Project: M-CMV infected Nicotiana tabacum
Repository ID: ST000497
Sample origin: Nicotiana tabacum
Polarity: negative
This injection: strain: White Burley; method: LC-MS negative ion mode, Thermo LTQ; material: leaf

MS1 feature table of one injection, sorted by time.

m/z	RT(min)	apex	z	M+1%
295.1	1.18	7.0e2	-	-
350.3	1.18	5.5e2	-	-
445.3	1.18	5.2e2	1	34
225.9	1.21	2.5e3	-	-
190.2	1.21	9.5e2	-	-
285.9	1.22	8.4e2	-	-
689.3	1.24	1.8e3	-	-
241.3	1.24	1.6e3	-	-
96.2	1.25	1.5e3	-	-
282.1	1.25	9.9e2	-	-
380.3	1.26	1.0e3	1	32
418.9	1.26	7.4e2	-	-
503.1	1.27	1.6e3	1	23
383.2	1.27	6.9e2	1	37
173.1	1.28	2.2e3	1	22
459.0	1.28	1.6e3	1	18
373.2	1.28	1.1e3	-	-
297.1	1.28	4.7e3	1	14
349.1	1.28	5.2e2	-	-
217.0	1.29	2.2e3	-	-
467.2	1.29	1.1e3	1	24
337.1	1.29	9.0e2	-	-
314.3	1.29	5.6e2	-	-
206.8	1.30	1.1e3	-	-
405.1	1.30	5.2e2	-	-
323.1	1.31	8.5e2	-	-
300.1	1.31	7.0e2	-	-
170.0	1.32	4.1e3	-	-
353.3	1.32	1.0e3	1	28
142.1	1.33	1.5e3	-	-
285.2	1.33	1.2e3	-	-
328.2	1.33	7.2e2	-	-
338.2	1.33	5.2e2	-	-
236.7	1.34	1.9e3	-	-
421.2	1.34	6.1e2	1	34
311.1	1.34	1.6e3	-	-
358.1	1.34	8.3e2	-	-
661.9	1.35	9.1e2	-	-
405.1	1.35	7.7e2	-	-
385.1	1.35	5.9e2	-	-
